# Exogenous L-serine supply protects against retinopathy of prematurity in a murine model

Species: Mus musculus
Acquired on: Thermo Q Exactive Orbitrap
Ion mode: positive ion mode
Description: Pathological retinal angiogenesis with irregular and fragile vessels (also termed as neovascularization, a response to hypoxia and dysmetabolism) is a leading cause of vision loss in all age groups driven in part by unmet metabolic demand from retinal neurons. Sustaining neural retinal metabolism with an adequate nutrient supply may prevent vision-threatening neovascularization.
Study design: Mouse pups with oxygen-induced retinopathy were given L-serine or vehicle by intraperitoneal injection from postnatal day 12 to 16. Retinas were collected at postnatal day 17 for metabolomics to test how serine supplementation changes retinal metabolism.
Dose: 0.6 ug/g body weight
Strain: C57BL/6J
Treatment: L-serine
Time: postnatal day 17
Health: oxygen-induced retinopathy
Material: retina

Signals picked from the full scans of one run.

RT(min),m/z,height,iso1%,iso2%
1.54,165.1130,5.8e4,-,-
1.54,197.1024,5.7e4,-,-
1.54,181.1075,5.7e4,-,-
1.54,183.0870,5.5e4,-,-
1.54,109.0762,5.4e4,-,-
1.54,105.0660,5.2e4,-,-
1.54,168.0761,5.2e4,-,-
1.54,108.0558,5.1e4,-,-
1.54,127.0500,5.1e4,-,-
1.54,133.0605,5.1e4,-,-
1.54,157.0714,5.1e4,-,-
1.54,86.0717,5.1e4,-,-
1.54,100.0395,5.0e4,-,-
1.54,194.1028,4.9e4,-,-
1.54,139.0862,4.8e4,-,-
1.54,113.0822,4.7e4,-,-
1.54,96.0559,4.7e4,-,-
1.54,172.0709,4.7e4,-,-
1.54,139.0611,4.6e4,-,-
1.54,164.0924,4.5e4,-,-
1.54,195.0868,4.5e4,-,-
1.54,129.1020,4.5e4,-,-
1.54,182.0917,4.4e4,-,-
1.54,87.0920,4.4e4,-,-
1.54,185.1025,4.3e4,-,-
1.54,184.1073,4.2e4,-,-
1.54,160.0711,4.2e4,-,-
1.54,150.1020,4.1e4,-,-
1.54,169.0714,4.1e4,-,-
1.54,114.0550,4.1e4,-,-
1.54,119.0814,4.1e4,-,-
1.54,147.0758,4.0e4,-,-
1.54,128.0452,3.8e4,-,-
1.54,186.0866,3.7e4,-,-
1.54,129.0769,3.6e4,-,-
1.54,155.0809,3.6e4,-,-
1.54,154.0605,3.5e4,-,-
1.54,111.0666,3.5e4,-,-
1.54,174.0867,3.4e4,-,-
1.54,148.0864,3.2e4,-,-
1.54,178.1081,3.2e4,-,-
1.54,145.0604,3.1e4,-,-
1.54,134.0709,3.1e4,-,-
1.54,199.0817,3.0e4,-,-
1.54,180.0872,3.0e4,-,-
1.54,220.1182,2.9e4,-,-
1.54,164.0812,2.8e4,-,-
1.54,181.0712,2.7e4,-,-
1.54,150.0657,2.6e4,-,-
1.54,141.1018,2.6e4,-,-
1.54,187.0032,2.6e4,-,-
1.54,210.0977,2.6e4,-,-
1.54,115.0615,2.6e4,-,-
1.54,198.0976,2.5e4,-,-
1.56,144.9497,3.9e4,-,-
1.72,229.0495,1.8e5,-,-
1.72,121.9661,1.0e5,-,-
1.72,146.0807,5.3e4,-,-
1.72,130.9662,4.4e4,-,-
1.74,103.9554,1.7e5,-,-
1.76,151.0974,3.4e4,-,-
1.81,123.9642,4.6e4,-,-
1.85,147.9832,8.1e4,-,-
1.87,103.9554,1.6e5,-,-
1.87,105.9536,6.3e4,-,-
1.87,145.0131,4.0e4,-,-
2.07,145.9851,1.9e5,-,-
2.11,144.9504,3.9e4,-,-
2.16,151.1225,3.1e4,-,-
2.18,145.9788,2.7e4,-,-
2.20,105.9535,6.6e4,-,-
2.20,145.0139,4.0e4,-,-
2.24,239.0004,5.8e4,-,-
2.29,257.2658,5.5e4,-,-
2.40,137.0818,7.7e4,-,-
2.42,103.9553,1.6e5,-,-
2.42,144.9497,3.9e4,-,-
2.57,250.9869,5.4e4,-,-
2.59,189.1227,1.3e5,-,-
2.59,102.1279,3.3e4,-,-
2.59,152.0562,2.9e4,-,-
2.61,168.0683,2.8e5,-,-
2.61,197.9877,8.6e4,-,-
2.61,172.0962,3.5e4,-,-
2.64,291.0705,1.0e5,-,-
2.64,223.0445,7.8e4,-,-
2.64,249.0237,3.8e4,-,-
2.66,324.8445,3.0e4,-,-
2.68,884.5416,2.0e5,49,19
2.68,577.5179,1.8e5,41,-
2.68,385.2725,1.8e5,29,-
2.68,120.0111,1.1e5,-,-
2.68,188.0367,9.8e4,-,-
2.68,766.5573,6.6e4,38,-
2.68,885.3651,5.9e4,59,-
2.68,812.5417,5.8e4,67,-
2.68,339.2883,5.3e4,-,-
2.68,623.5019,5.0e4,59,-
2.68,856.5094,4.7e4,58,-
2.68,902.5728,3.9e4,65,-
